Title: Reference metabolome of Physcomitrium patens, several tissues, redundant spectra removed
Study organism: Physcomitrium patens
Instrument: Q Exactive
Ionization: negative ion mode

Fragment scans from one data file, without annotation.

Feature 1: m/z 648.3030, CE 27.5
mz,intensity
59.0124,38
61.9869,3
71.0125,14
72.0077,4
73.0280,7
74.0232,19
83.0123,4
85.0280,5
89.0230,7
101.0232,9
102.0546,5
104.0340,52
113.0230,6
128.0342,2
146.0443,3
618.2912,6
648.3033,100

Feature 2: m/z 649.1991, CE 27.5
mz,intensity
59.0124,6
71.0124,5
89.0230,7
101.0230,5
119.0489,100
128.0342,4
163.0390,53
179.0554,7
221.0662,5
649.1982,21

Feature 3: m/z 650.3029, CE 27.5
mz,intensity
59.0124,15
71.0124,6
101.0230,4
102.0547,36
128.0341,63
146.0448,11
273.2078,8
417.2494,6
435.2592,14
477.2704,18
588.3029,6
606.3137,100
607.3157,4

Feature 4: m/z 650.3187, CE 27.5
mz,intensity
59.0124,33
71.0124,10
72.0075,2
73.0281,9
74.0233,49
83.0124,2
85.0280,3
89.0230,5
96.9587,3
101.0231,9
104.0339,15
113.0232,5
578.2959,2
620.3079,11
650.3187,100

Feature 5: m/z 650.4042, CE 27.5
mz,intensity
78.9576,16
83.0488,12
109.0644,5
111.0801,100
122.9837,5
168.0418,5
187.0968,64
255.2329,75
480.3118,5
591.3293,8
650.4038,20

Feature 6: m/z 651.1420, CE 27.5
mz,intensity
59.0124,16
71.0124,5
73.0280,12
93.0331,57
101.0230,10
113.0229,4
137.0232,100

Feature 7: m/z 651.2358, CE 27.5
mz,intensity
59.0124,34
71.0124,15
89.0229,24
101.0231,14
113.0231,7
119.0338,12
309.1192,100

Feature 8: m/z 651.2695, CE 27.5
mz,intensity
96.9587,100

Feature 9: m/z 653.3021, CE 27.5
mz,intensity
78.9576,100
148.9998,6
447.1342,6
653.2992,50

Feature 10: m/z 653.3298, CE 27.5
mz,intensity
119.0489,100
130.0861,12
163.0391,94
271.2029,44
367.1038,8

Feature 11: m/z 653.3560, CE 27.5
mz,intensity
73.0281,5
75.0073,8
87.0073,6
117.0180,12
119.0489,41
135.0287,48
163.0390,100
281.0668,25

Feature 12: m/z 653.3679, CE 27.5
mz,intensity
78.9576,43
97.0645,7
125.0959,60
152.9947,97
171.0061,7
187.0967,65
255.2325,23
323.0908,13
397.1278,17
653.3680,100

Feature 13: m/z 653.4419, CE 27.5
mz,intensity
72.9966,2
270.8282,4
463.9205,4
617.4607,4
653.4427,100

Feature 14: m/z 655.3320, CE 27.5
mz,intensity
59.0124,100
116.9272,15
116.9710,13
118.1223,4
141.0156,61
148.1607,4
275.0580,4
440.7085,4
463.6623,4

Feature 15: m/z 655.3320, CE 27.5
mz,intensity
59.0124,100
141.0158,59

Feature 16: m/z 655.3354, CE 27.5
mz,intensity
75.0073,19
89.0230,4
133.0283,10
135.0287,100
161.0234,5
179.0341,7
195.0291,8
297.0616,18

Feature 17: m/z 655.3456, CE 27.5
mz,intensity
59.0124,24
71.0125,12
73.0280,6
85.0281,8
89.0230,5
101.0231,10
113.0232,8
121.0646,6
130.0860,6
147.0441,18
165.0547,19
271.2029,21
309.0981,25
327.1089,32
369.1193,100

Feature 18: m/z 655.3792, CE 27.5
mz,intensity
88.0389,22
96.0077,26
98.0234,40
113.0345,5
129.1021,16
155.0821,6
165.1028,11
166.0866,4
168.0296,7
185.0557,14
207.1502,7
208.1087,4
209.0924,5
226.1191,11
242.1879,27
321.1935,6
339.2042,21
469.3146,18
525.2695,5
566.3353,11
638.3547,4
655.3790,100

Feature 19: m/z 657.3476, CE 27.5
mz,intensity
59.0124,100
116.9273,15
116.9710,8
141.0158,74
537.2938,4

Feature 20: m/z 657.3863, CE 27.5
mz,intensity
59.0123,9
97.0645,10
101.0231,5
116.9272,11
116.9714,5
125.0958,100
169.0864,5
187.0967,80
251.2011,18
405.1781,6
423.1878,20
657.3879,97

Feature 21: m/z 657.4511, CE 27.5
mz,intensity
64.8935,84
94.1186,97
109.9960,91
377.9951,100

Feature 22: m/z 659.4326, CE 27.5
mz,intensity
59.0124,100

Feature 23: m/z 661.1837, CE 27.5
mz,intensity
59.0125,7
68.9968,5
71.0124,7
85.0280,7
87.0074,4
89.0229,6
99.0073,8
101.0230,5
113.0231,9
113.9945,11
115.0024,8
119.0335,2
127.0024,4
129.0179,2
157.0133,4
174.0161,8
175.0234,2
221.0663,5
277.0552,3
319.0515,2
601.1616,4
661.1840,100

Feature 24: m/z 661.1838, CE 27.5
mz,intensity
59.0124,6
68.9968,4
71.0124,7
85.0281,8
87.0073,4
89.0230,5
99.0074,9
101.0232,5
111.0073,3
113.0231,8
113.9945,12
115.0024,10
127.0025,5
128.0340,9
129.0182,2
139.0023,2
157.0132,3
174.0160,8
175.0242,4
221.0657,4
601.1643,4
661.1833,100

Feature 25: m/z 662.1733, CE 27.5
mz,intensity
119.0489,14
120.0442,19
121.0282,31
162.0914,16
163.0391,15
206.0817,20
232.0615,6
250.0720,100

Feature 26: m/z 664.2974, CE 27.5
mz,intensity
59.0124,36
71.0124,15
72.0075,9
73.0279,12
74.0232,32
83.0123,4
85.0279,7
89.0227,7
96.9585,5
101.0228,9
102.0544,9
104.0339,82
113.0229,6
128.0339,20
146.0445,4
287.2231,4
449.2756,5
620.3284,25
634.2844,8
664.2975,100

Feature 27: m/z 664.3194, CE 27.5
mz,intensity
59.0124,19
71.0123,7
101.0230,4
102.0546,34
128.0340,51
146.0448,10
287.2226,12
431.2641,8
449.2755,16
491.2863,17
602.3174,5
620.3293,100

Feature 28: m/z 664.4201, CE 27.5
mz,intensity
78.9576,17
97.0645,12
122.9839,6
123.0803,5
125.0959,100
168.0423,5
187.0969,5
201.1126,73
255.2330,80
480.3113,5
605.3470,9
664.4206,26

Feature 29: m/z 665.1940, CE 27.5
mz,intensity
135.0439,80
179.0341,100
665.1945,6

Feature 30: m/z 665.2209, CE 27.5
mz,intensity
59.0124,4
109.0394,5
122.0362,6
123.0439,22
127.0500,20
128.0341,100
135.0439,40
147.0441,15
164.0707,49
179.0340,41
257.0935,7
275.1039,21
293.1145,64

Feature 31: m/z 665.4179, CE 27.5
mz,intensity
160.0401,3
212.0717,3
226.0382,7
239.0829,2
240.0527,3
255.0775,4
267.0414,9
267.0780,5
267.1143,5
280.0479,2
281.0561,5
282.0641,7
283.0732,5
295.0721,16
299.0705,2
309.0874,4
310.0965,2
311.1037,15
315.0988,4
337.0828,6
633.3908,7
665.4180,100

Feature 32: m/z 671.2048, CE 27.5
mz,intensity
71.0123,7
101.0231,5
113.0234,5
122.0360,100
123.0440,17
161.0443,14
165.0547,6
285.0976,7
329.0880,66

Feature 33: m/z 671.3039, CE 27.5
mz,intensity
59.0124,23
71.0124,5
107.0488,100
130.0861,15
151.0389,21
257.1870,62
355.1033,5

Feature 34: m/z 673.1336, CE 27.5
mz,intensity
57.9258,44
59.0123,49
61.9869,77
88.9801,54
96.9589,100
99.9976,48
276.0352,54
326.1365,59
628.0771,68

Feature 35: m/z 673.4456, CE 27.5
mz,intensity
298.2619,98
339.1124,85
438.4202,100
543.6232,99

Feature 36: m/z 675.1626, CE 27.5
mz,intensity
113.0231,4
113.9945,11
115.0024,4
174.0161,12
277.0566,17
333.0591,5
337.0779,100

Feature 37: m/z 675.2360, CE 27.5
mz,intensity
59.0124,83
71.0124,76
73.0280,39
83.0125,11
85.0281,26
87.0073,6
89.0230,100
95.0124,7
97.0280,17
101.0230,99
113.0230,44
119.0337,40
131.0337,8
143.0338,16
161.0445,47
179.0553,85
221.0661,52
281.0883,8
341.1088,26
383.1201,63
589.1995,60
675.2354,42

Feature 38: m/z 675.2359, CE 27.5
mz,intensity
59.0124,85
71.0124,72
73.0280,35
83.0124,9
85.0279,24
89.0230,100
95.0126,6
97.0279,12
101.0231,93
113.0230,48
119.0337,48
125.0233,6
131.0341,7
143.0338,15
161.0444,44
179.0553,95
221.0663,51
281.0886,8
341.1093,32
383.1200,67
589.1997,65
675.2355,38

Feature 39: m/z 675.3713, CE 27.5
mz,intensity
59.0124,100
71.0124,23
73.0280,51
83.0124,13
89.0229,9
101.0230,47
113.0231,18
119.0337,5
120.0111,4
130.0864,13
131.0340,6
140.0706,42
143.0341,7
149.0445,9
161.0445,18
221.0671,7
226.1441,16

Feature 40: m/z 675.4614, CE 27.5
mz,intensity
128.9342,68
224.0098,82
612.6428,87
662.7111,100

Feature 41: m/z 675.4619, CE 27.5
mz,intensity
161.8136,62
175.8364,70
218.1403,61
255.2334,100
541.6382,72

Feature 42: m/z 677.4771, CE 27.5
mz,intensity
54.0104,67
91.1279,77
97.9057,82
150.0549,83
176.0347,100
252.2009,90
295.8970,87

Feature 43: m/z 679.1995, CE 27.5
mz,intensity
93.0331,49
127.0500,16
128.0341,65
134.0361,17
137.0232,100
147.0441,11
164.0707,31
178.0264,10
179.0554,6
193.0500,23
257.0928,6
275.1043,16
293.1143,41

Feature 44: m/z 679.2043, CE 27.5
mz,intensity
59.0124,10
71.0124,8
89.0230,13
93.0331,56
101.0230,9
119.0337,5
127.0500,14
128.0341,65
134.0361,54
137.0232,100
147.0440,11
149.0598,14
164.0706,31
178.0262,36
179.0552,16
193.0499,83
221.0663,10
257.0931,6
275.1038,14
293.1144,38
407.1190,6
485.1496,6

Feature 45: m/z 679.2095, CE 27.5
mz,intensity
59.0124,11
71.0124,9
89.0230,14
93.0332,21
101.0230,10
113.0232,5
119.0337,6
127.0500,5
128.0341,25
134.0362,57
137.0232,46
147.0437,4
149.0595,15
164.0708,12
178.0264,41
179.0553,20
193.0499,100
221.0661,10
275.1041,5
293.1146,14
407.1200,7
485.1529,8

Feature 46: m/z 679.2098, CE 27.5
mz,intensity
59.0123,9
71.0123,7
89.0230,12
96.9588,16
101.0232,7
113.0232,5
119.0337,5
134.0361,85
137.0236,9
149.0596,22
178.0263,49
179.0549,12
193.0499,100
221.0653,7
407.1198,5
485.1527,4
679.2092,40

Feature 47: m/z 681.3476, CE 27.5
mz,intensity
59.0124,100
141.0157,66

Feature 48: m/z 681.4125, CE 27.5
mz,intensity
227.0828,7
240.0542,6
243.0772,6
255.0767,7
256.0497,5
266.0699,4
267.0775,5
271.0728,34
279.0770,4
283.0729,8
293.0555,11
294.0643,7
296.0433,4
297.0878,4
299.0688,12
308.0808,5
309.0910,4
311.0673,14
331.0921,11
343.0943,4
385.1041,8
681.4125,100

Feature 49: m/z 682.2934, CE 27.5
mz,intensity
59.0124,88
71.0124,7
73.0281,7
83.0124,7
85.0280,4
101.0230,13
113.0231,5
333.1918,4
375.2027,7
393.2133,5
417.2135,13
435.2238,100
436.2266,5
441.2124,7

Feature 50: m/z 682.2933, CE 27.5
mz,intensity
59.0124,85
71.0124,8
73.0280,6
83.0124,6
85.0281,5
101.0230,14
113.0230,4
333.1927,4
375.2025,6
417.2130,13
435.2238,100
441.2134,7

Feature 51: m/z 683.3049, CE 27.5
mz,intensity
61.9869,60
99.9064,65
249.9904,76
285.8727,72
371.7294,79
397.1328,100
572.1744,86
648.6758,92

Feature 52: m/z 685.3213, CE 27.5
mz,intensity
59.0126,22
251.2033,70
338.0356,23
356.3605,20
386.3919,21
397.1352,100
415.1462,34
443.0259,20
478.2093,22
492.3731,21
540.8377,21
685.3243,41

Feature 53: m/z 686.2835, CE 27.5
mz,intensity
74.0235,5
128.0342,12
148.0395,4
185.0635,6
227.9964,4
239.1192,12
247.2520,4
344.1037,7
344.1421,6
360.1340,20
372.1359,8
374.1514,14
388.1670,9
414.1460,5
457.1886,9
511.4391,5
519.1915,10
520.1922,8
624.2800,6
632.0491,5
656.2767,8
686.2841,100

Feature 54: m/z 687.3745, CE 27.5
mz,intensity
59.0124,13
71.0123,29
73.0280,11
83.0123,4
85.0282,9
89.0231,7
101.0231,11
103.8566,4
107.0491,31
113.0234,9
115.0511,4
119.0493,5
125.0232,26
151.0394,27
161.0439,10
313.0930,24
319.2591,6
323.1350,15
323.2813,32
349.0697,100
349.1122,7
373.2752,28

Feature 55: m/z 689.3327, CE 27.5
mz,intensity
73.0281,4
75.0074,8
87.0073,7
117.0180,13
119.0489,41
135.0287,47
163.0390,100
281.0669,24

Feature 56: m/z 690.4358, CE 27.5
mz,intensity
78.9575,17
97.0643,8
122.9838,6
151.1117,100
152.9945,6
168.0418,6
169.1233,5
195.1023,6
213.1130,10
227.1280,8
255.2330,75
480.3084,6
631.3633,8
690.4362,21

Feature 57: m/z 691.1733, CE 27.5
mz,intensity
59.0124,13
71.0124,8
89.0230,8
101.0232,6
119.0489,87
145.0285,11
163.0390,100
279.0715,6
367.1039,18
647.1831,20

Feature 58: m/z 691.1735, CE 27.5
mz,intensity
119.0489,100
163.0391,73
529.1562,20
647.1833,12

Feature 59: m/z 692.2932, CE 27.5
mz,intensity
59.0124,46
71.0124,15
73.0280,14
74.0233,13
85.0281,6
89.0229,8
101.0229,13
102.0548,7
104.0339,18
113.0231,6
128.0341,6
618.2903,9
648.3034,100

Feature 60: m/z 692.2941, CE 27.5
mz,intensity
59.0124,45
71.0124,14
73.0280,17
74.0232,12
83.0124,5
85.0280,8
89.0231,6
96.9589,5
101.0232,11
102.0547,17
104.0338,19
105.0540,5
113.0231,9
128.0339,18
142.8214,4
146.0445,14
230.1994,4
287.7625,4
588.4230,5
648.3030,100
649.3120,6

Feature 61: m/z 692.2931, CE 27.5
mz,intensity
59.0125,39
71.0123,10
72.0079,5
73.0280,17
74.0233,24
83.0126,5
85.0282,4
89.0233,5
96.9590,7
101.0231,11
102.0547,23
104.0340,48
128.0342,16
146.0448,20
606.2958,5
618.2950,6
648.3032,100

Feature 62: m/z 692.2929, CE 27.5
mz,intensity
59.0124,28
71.0124,11
73.0280,14
74.0233,6
83.0125,4
89.0229,5
101.0229,11
102.0547,46
104.0340,4
113.0230,5
128.0340,29
146.0448,29
519.2567,6
630.2926,5
648.3026,100

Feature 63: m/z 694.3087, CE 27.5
mz,intensity
59.0124,32
71.0124,10
73.0280,9
74.0233,55
89.0230,5
101.0230,10
104.0339,14
113.0230,4
620.3076,10
650.3187,100
651.3217,6
